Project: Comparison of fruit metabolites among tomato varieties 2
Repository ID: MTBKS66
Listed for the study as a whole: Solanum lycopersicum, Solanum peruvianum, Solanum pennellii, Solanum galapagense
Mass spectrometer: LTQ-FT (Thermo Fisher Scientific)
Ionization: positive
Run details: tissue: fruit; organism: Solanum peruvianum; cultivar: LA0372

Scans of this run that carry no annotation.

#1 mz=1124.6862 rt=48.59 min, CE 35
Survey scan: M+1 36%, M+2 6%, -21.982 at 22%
ms2 = [(995.6006,7),(1037.9197,2),(1038.6318,4),(1065.6694,25),(1066.6172,100),(1067.6501,4),(1096.6362,3),(1105.8335,5),(1106.6562,27)]

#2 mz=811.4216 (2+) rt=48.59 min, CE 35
ms2 = [(308.3247,2),(666.2645,11),(667.0051,3),(680.2336,40),(680.9029,11),(681.5505,3),(722.7490,12),(723.4564,5),(727.9838,4),(736.9349,100),(737.8679,4),(788.4489,23),(789.4253,2),(793.6468,6),(794.3896,3),(802.2154,5),(995.4700,3),(1065.4238,3),(1066.4351,5),(1067.5269,2),(1164.5857,6),(1165.4880,12),(1166.4303,5),(1221.5371,3),(1222.5986,6)]

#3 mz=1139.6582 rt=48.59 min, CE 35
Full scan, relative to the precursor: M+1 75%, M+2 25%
ms2 = [(1010.5819,4),(1053.5337,3),(1081.5303,100),(1082.5958,2),(1121.5635,39)]

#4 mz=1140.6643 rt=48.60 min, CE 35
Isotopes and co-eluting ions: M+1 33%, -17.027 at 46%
ms2 = [(1010.5544,4),(1011.5227,4),(1053.4644,3),(1054.6611,3),(1081.6082,71),(1082.5929,100),(1083.5239,2),(1112.5652,3),(1121.5444,25),(1122.5389,39)]

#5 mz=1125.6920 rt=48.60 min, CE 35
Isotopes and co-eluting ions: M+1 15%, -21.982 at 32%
ms2 = [(995.5753,6),(996.7003,6),(1038.5862,3),(1039.6302,3),(1066.5452,100),(1067.6146,88),(1096.5076,2),(1097.5977,3),(1106.5979,20),(1107.5781,23)]

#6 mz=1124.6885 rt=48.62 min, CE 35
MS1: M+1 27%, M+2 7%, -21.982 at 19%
ms2 = [(864.5345,2),(995.5754,6),(1038.7104,3),(1065.7319,17),(1066.5933,100),(1067.6511,3),(1096.6951,3),(1105.8304,3),(1106.6133,24)]

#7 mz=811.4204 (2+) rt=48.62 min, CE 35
ms2 = [(308.2147,2),(456.2881,2),(665.7550,3),(666.5026,17),(680.2211,51),(680.9592,14),(722.8337,14),(723.5944,4),(728.0084,6),(736.7512,100),(737.4738,35),(788.4669,21),(793.2601,5),(793.9798,7),(802.0760,3),(994.4478,3),(995.3936,3),(1065.3936,6),(1066.5013,8),(1164.5308,9),(1165.5642,22),(1166.5854,5),(1221.4152,3),(1222.5605,8),(1223.5928,3),(1359.8605,2)]

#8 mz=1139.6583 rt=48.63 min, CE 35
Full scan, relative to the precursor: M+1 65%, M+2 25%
ms2 = [(1010.4532,3),(1053.5247,3),(1081.5634,100),(1111.6381,3),(1121.5927,41)]

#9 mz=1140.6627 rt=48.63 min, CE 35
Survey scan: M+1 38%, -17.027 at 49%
ms2 = [(1010.5288,3),(1011.6307,3),(1053.5757,2),(1054.5715,3),(1081.5419,75),(1082.5645,100),(1083.6096,2),(1111.6541,2),(1112.5603,3),(1121.6033,26),(1122.6139,40)]

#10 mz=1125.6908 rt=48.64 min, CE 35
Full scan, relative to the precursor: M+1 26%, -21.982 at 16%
ms2 = [(995.6211,4),(996.5942,8),(1038.6656,2),(1039.6565,4),(1063.5314,2),(1066.0292,8),(1066.8669,51),(1067.6663,100),(1068.7391,3),(1097.5645,4),(1106.6720,10),(1107.6061,28)]

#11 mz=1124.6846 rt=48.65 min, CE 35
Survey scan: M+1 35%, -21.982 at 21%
ms2 = [(864.6155,2),(994.8235,2),(995.6281,7),(1038.5476,5),(1066.0472,23),(1066.6711,100),(1067.6304,4),(1096.5820,4),(1106.5844,30)]

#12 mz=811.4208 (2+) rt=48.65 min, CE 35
ms2 = [(421.3832,2),(666.3858,18),(671.5485,3),(680.2431,56),(681.0151,15),(722.8061,15),(723.4589,5),(728.1076,8),(736.7682,100),(737.5502,34),(788.3328,20),(788.9802,8),(793.6432,10),(794.5004,3),(802.1068,5),(994.5417,2),(995.4439,4),(1065.6028,4),(1066.4922,6),(1067.5969,4),(1164.4382,7),(1165.4893,18),(1166.5044,7),(1221.4614,5),(1222.5245,9)]

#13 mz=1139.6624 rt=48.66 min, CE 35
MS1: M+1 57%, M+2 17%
ms2 = [(1010.5352,4),(1053.5626,3),(1081.5083,100),(1082.6482,4),(1111.7272,3),(1121.5364,37)]

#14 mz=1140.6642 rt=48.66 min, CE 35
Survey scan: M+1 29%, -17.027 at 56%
ms2 = [(1011.5754,3),(1054.4803,3),(1081.8384,18),(1082.5979,100),(1083.5056,3),(1112.5741,3),(1122.5428,48)]

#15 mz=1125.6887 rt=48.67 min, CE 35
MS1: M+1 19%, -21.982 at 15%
ms2 = [(864.5352,2),(995.5651,4),(996.6239,7),(1039.6230,4),(1065.9539,11),(1066.7283,57),(1067.6301,100),(1097.6812,5),(1106.6292,13),(1107.6094,26)]

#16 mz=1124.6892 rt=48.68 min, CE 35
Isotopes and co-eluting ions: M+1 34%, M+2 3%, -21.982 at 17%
ms2 = [(994.5623,3),(995.6777,6),(1038.6090,3),(1065.6530,37),(1066.6332,100),(1067.5739,3),(1096.5906,4),(1105.7805,10),(1106.6188,23)]

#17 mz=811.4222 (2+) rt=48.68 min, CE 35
ms2 = [(308.2855,4),(666.3323,12),(667.1631,4),(680.2271,58),(681.0839,17),(714.4703,3),(722.8378,16),(723.4832,5),(728.1903,9),(736.7639,100),(737.4525,39),(780.1197,3),(788.4655,25),(789.5021,5),(793.3459,5),(794.0823,9),(802.2359,4),(994.4451,4),(995.5176,4),(1065.5123,5),(1066.4873,6),(1164.5176,11),(1165.5254,22),(1166.6447,6),(1222.2622,8),(1222.8784,4),(1223.6254,4)]

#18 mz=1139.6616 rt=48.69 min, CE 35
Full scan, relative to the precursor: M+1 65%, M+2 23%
ms2 = [(1010.4834,5),(1053.4409,3),(1081.5718,100),(1082.5569,5),(1111.6270,3),(1121.5682,44)]

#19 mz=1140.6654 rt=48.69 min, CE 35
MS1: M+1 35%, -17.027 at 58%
ms2 = [(1010.4741,3),(1011.5854,4),(1054.6473,3),(1081.6165,64),(1082.5885,100),(1112.6367,3),(1121.5924,23),(1122.5967,40)]

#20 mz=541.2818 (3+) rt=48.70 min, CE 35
ms2 = [(491.3434,12),(497.7258,3),(509.7027,9),(525.6785,5),(626.2704,2),(680.0719,5),(736.5347,100)]

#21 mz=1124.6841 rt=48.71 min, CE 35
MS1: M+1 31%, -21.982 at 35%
ms2 = [(994.5825,4),(995.6187,7),(1038.6541,4),(1065.5593,37),(1066.5673,100),(1067.5897,3),(1096.6229,4),(1105.7324,8),(1106.6393,22)]

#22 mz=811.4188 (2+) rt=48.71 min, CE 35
ms2 = [(308.1957,2),(666.3895,16),(680.4027,64),(681.4600,4),(722.9255,21),(728.1275,6),(736.7986,100),(737.5735,23),(764.4421,3),(779.8528,2),(788.4970,24),(789.4924,3),(793.5466,12),(794.6492,2),(802.1151,5),(995.5715,5),(1065.4113,5),(1066.5378,6),(1067.5225,2),(1164.6366,9),(1165.5613,17),(1166.5552,7),(1221.7230,6),(1222.5624,7),(1223.6062,5),(1359.5138,2)]

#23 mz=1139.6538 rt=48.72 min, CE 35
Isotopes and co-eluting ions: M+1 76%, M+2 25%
ms2 = [(1010.4836,3),(1053.6050,4),(1081.5312,100),(1082.6827,3),(1111.7369,3),(1121.5981,42)]

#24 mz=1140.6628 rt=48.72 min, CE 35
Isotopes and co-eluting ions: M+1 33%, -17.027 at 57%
ms2 = [(1010.5156,3),(1011.5580,4),(1053.5479,2),(1054.5846,3),(1081.5820,71),(1082.5536,100),(1111.4679,2),(1112.5404,3),(1121.5480,27),(1122.5542,41)]

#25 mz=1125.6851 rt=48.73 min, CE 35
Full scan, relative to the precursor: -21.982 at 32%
ms2 = [(864.5116,2),(995.6555,5),(996.6746,7),(1038.6206,3),(1039.6373,4),(1066.5081,73),(1067.5680,100),(1096.5178,2),(1097.6949,4),(1106.5759,17),(1107.6212,27)]

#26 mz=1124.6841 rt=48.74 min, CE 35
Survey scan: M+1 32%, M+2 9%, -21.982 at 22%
ms2 = [(995.5745,6),(1038.6304,3),(1066.4773,100),(1067.5785,3),(1096.5737,4),(1105.9839,2),(1106.5896,22)]

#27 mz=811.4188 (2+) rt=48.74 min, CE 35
ms2 = [(308.1718,2),(439.1893,3),(666.2038,12),(666.8885,3),(679.8502,9),(680.5125,42),(681.4123,5),(722.8543,11),(723.4883,4),(728.1174,5),(736.9296,100),(738.0229,7),(788.5926,23),(793.5963,11),(794.4007,5),(802.1411,5),(994.6043,3),(995.4493,3),(1066.4996,8),(1067.5117,3),(1164.5743,8),(1165.5413,14),(1166.4453,6),(1221.5076,3),(1222.5593,7),(1223.5521,2),(1359.5927,2)]

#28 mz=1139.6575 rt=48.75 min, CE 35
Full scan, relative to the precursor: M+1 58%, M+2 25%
ms2 = [(1010.4993,5),(1053.5682,3),(1081.5312,100),(1082.6548,3),(1111.5852,3),(1121.6021,37)]

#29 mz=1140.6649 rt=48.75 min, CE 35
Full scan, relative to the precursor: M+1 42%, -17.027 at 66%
ms2 = [(1011.5253,5),(1054.6094,2),(1081.5625,43),(1082.5649,100),(1083.6112,3),(1121.7209,20),(1122.6096,40)]

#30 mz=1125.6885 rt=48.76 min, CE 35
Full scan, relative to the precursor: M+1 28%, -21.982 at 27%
ms2 = [(864.5033,2),(995.5896,7),(996.5984,6),(1038.7145,2),(1039.6449,3),(1066.5651,100),(1067.5916,87),(1096.6423,3),(1097.6794,3),(1106.6282,22),(1107.6008,23)]

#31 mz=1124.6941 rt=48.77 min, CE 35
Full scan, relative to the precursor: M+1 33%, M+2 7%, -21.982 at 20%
ms2 = [(994.5830,3),(995.6096,6),(1038.6543,3),(1065.5624,32),(1066.5775,100),(1067.6450,4),(1096.5878,3),(1105.7603,9),(1106.6401,22)]

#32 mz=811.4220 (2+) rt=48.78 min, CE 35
ms2 = [(308.2719,3),(666.2033,13),(667.0071,6),(680.2382,56),(680.9749,15),(722.7556,16),(723.5267,4),(727.7548,3),(728.4095,5),(736.3677,31),(737.0172,100),(737.9686,4),(788.2532,20),(788.9472,8),(793.5938,14),(801.8281,5),(994.3693,3),(995.4455,3),(1065.4012,5),(1066.4385,8),(1164.4561,14),(1165.5172,20),(1166.5737,6),(1221.4700,4),(1222.4757,9),(1223.5464,3)]

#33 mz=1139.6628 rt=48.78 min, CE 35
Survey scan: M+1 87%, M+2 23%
ms2 = [(1010.6001,3),(1053.5747,3),(1081.5121,100),(1082.6089,4),(1111.5078,3),(1121.5820,39)]

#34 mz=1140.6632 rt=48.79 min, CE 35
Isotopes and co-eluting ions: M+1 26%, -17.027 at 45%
ms2 = [(1011.6228,4),(1054.6407,3),(1081.5579,32),(1082.5559,100),(1112.6211,2),(1121.7786,13),(1122.6511,37)]

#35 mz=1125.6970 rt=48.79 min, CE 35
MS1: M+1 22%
ms2 = [(995.6775,4),(996.6776,6),(1039.6855,4),(1065.7280,4),(1066.7634,41),(1067.6328,100),(1068.6619,2),(1097.6234,5),(1106.4714,7),(1107.5653,28)]

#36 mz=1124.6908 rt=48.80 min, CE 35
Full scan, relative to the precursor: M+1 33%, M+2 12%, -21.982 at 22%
ms2 = [(994.6705,3),(995.5939,7),(1038.6157,4),(1065.6853,28),(1066.5983,100),(1067.6167,4),(1096.5830,4),(1105.9612,8),(1106.6680,21)]

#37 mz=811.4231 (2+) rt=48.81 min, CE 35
ms2 = [(308.1798,2),(456.2451,3),(666.2844,13),(667.1083,6),(680.2767,49),(680.9511,17),(722.8065,13),(723.5477,5),(728.0253,8),(736.7922,100),(737.4824,30),(788.5133,23),(793.5208,11),(794.5940,3),(802.2086,6),(994.5227,2),(995.5581,4),(1065.4224,5),(1066.4282,8),(1067.5686,4),(1164.6545,9),(1165.5579,17),(1166.6200,6),(1221.5098,4),(1222.4265,8),(1223.3805,3)]

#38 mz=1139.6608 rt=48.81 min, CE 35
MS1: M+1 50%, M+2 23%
ms2 = [(1010.5011,5),(1053.5748,3),(1081.5273,100),(1082.5419,3),(1111.5947,3),(1121.5406,39)]

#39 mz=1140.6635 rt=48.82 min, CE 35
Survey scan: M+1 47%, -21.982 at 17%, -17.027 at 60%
ms2 = [(1011.5088,4),(1054.5153,3),(1081.5872,24),(1082.5840,100),(1083.4896,2),(1121.7688,11),(1122.6191,35)]

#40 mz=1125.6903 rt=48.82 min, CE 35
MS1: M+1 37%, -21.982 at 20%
ms2 = [(864.5798,3),(995.5295,7),(996.6472,8),(1038.6562,3),(1039.5908,4),(1066.5203,97),(1067.5677,100),(1068.4866,3),(1096.5831,3),(1097.6490,4),(1106.5857,21),(1107.6726,27)]
